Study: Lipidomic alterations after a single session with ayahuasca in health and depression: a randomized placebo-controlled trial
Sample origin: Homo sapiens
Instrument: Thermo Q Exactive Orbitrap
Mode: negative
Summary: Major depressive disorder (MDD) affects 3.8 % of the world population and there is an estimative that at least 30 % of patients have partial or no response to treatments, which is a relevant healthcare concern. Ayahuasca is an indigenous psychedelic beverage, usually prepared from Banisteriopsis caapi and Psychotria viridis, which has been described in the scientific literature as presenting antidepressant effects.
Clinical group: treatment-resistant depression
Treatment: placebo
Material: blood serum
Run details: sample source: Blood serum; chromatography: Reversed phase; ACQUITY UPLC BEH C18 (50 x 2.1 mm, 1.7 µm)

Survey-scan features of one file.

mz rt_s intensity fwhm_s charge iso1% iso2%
139.007 811 1.9e5 12 - - -
457.244 811 1.9e5 9 - - -
275.150 811 1.8e5 13 - - -
509.252 811 1.8e5 9 - - -
376.987 812 3.3e5 18 - - -
630.958 812 2.7e5 10 - - -
219.999 812 3.6e5 29 - - -
217.020 812 2.9e5 6 - - -
534.985 812 2.4e5 10 - - -
445.244 812 2.1e5 12 - - -
186.114 812 1.2e5 7 - - -
409.164 813 2.3e5 9 - - -
489.270 813 2.3e5 13 - - -
473.276 813 2.2e5 12 - - -
365.137 813 2.1e5 20 - - -
185.028 813 2.0e5 10 - - -
389.218 813 1.6e5 15 - - -
401.182 813 1.3e5 14 - - -
123.009 813 9.3e4 8 - - -
449.098 814 2.0e5 8 - - -
517.302 814 2.4e5 6 - - -
403.197 814 1.9e5 12 - - -
389.182 814 1.8e5 13 - - -
227.093 814 1.7e5 8 - - -
467.288 814 1.4e5 5 - - -
184.098 814 1.3e5 11 - - -
317.197 814 1.2e5 14 - - -
691.973 815 2.8e5 12 - - -
536.271 815 2.4e5 13 - - -
475.255 815 2.3e5 9 - - -
375.166 815 2.0e5 7 - - -
343.176 815 2.0e5 11 - - -
429.249 815 2.0e5 9 - - -
531.318 815 1.9e5 6 - - -
401.218 815 1.8e5 16 - - -
457.281 815 1.6e5 12 - - -
501.307 815 1.4e5 9 - - -
159.015 815 1.4e5 11 - - -
237.993 815 1.3e5 7 - - -
451.043 815 1.3e5 7 - - -
303.145 815 1.1e5 5 - - -
283.155 815 9.1e4 9 - - -
234.976 816 3.0e5 17 - - -
415.197 816 1.4e5 10 - - -
257.052 816 1.4e5 15 - - -
447.224 816 1.1e5 10 - - -
459.260 817 2.2e5 8 - - -
429.213 817 1.6e5 11 - - -
243.160 817 1.6e5 12 - - -
343.139 817 1.4e5 8 - - -
197.118 817 9.9e4 9 - - -
183.005 817 1.2e5 10 - - -
285.033 817 1.1e5 5 - - -
313.130 817 9.4e4 3 - - -
359.208 818 1.4e5 7 - - -
422.935 818 1.1e5 9 - - -
385.187 818 1.0e5 9 - - -
471.260 818 9.0e4 5 - - -
201.101 818 8.2e4 5 - - -
125.900 819 2.9e5 9 - - -
202.997 819 2.8e5 15 - - -
226.145 819 1.5e5 10 - - -
225.149 819 1.1e5 9 - - -
197.020 819 9.4e4 7 - - -
136.863 820 2.8e5 12 - - -
245.103 820 1.5e5 12 - - -
214.153 820 8.5e4 9 - - -
217.020 820 2.3e5 7 - - -
216.986 820 2.2e5 7 - - -
333.155 820 1.8e5 3 - - -
785.007 820 1.1e5 6 - - -
156.912 820 1.0e5 6 - - -
204.993 820 9.5e4 12 - - -
383.014 820 9.4e4 5 - - -
217.025 821 1.2e5 4 - - -
627.018 821 1.2e5 6 - - -
541.002 821 1.1e5 6 - - -
206.981 822 1.3e5 7 - - -
461.275 822 1.1e5 7 - - -
475.291 822 9.5e4 4 - - -
411.179 822 8.1e4 5 - - -
306.026 822 7.3e4 7 - - -
141.055 823 8.6e4 8 - - -
101.024 823 8.3e4 10 - - -
141.011 823 3.3e5 15 - - -
173.082 823 2.4e5 7 - - -
140.973 823 1.5e5 8 - - -
213.016 823 7.8e4 9 - - -
116.043 823 6.1e4 5 - - -
247.014 824 3.0e5 7 - - -
125.900 824 2.2e5 7 - - -
158.090 824 8.0e4 10 - - -
171.027 825 1.6e5 7 - - -
111.020 825 7.9e4 6 - - -
237.993 825 6.5e4 5 - - -
352.917 825 3.5e5 5 - - -
358.934 825 3.5e5 5 - - -
174.002 825 2.2e5 7 - - -
117.019 826 2.9e5 7 - - -
434.920 826 2.2e5 4 - - -
516.923 826 1.4e5 3 - - -
197.082 826 9.7e4 3 - - -
178.963 827 3.1e5 7 - - -
178.951 827 1.6e5 4 - - -
440.937 827 1.3e5 7 - - -
283.155 827 9.8e4 11 - - -
216.915 827 8.4e4 5 - - -
336.859 827 7.9e4 4 - - -
260.873 827 7.8e4 4 - - -
292.905 827 6.7e4 4 - - -
282.948 828 1.6e5 7 - - -
140.973 828 9.5e4 6 - - -
147.963 828 8.3e4 10 - - -
137.036 828 6.3e4 12 - - -
257.212 828 8.2e4 9 - - -
261.134 828 7.3e4 4 - - -
225.796 830 7.3e4 4 - - -
165.041 830 7.2e4 7 - - -
412.895 830 6.6e4 9 - - -
148.970 832 1.6e5 11 - - -
431.029 833 7.6e4 6 - - -
158.912 833 7.1e4 5 - - -
459.260 834 6.9e4 4 - - -
308.993 834 6.8e4 8 - - -
313.129 834 6.7e4 8 - - -
389.218 834 6.4e4 7 - - -
299.223 835 7.3e4 5 - - -
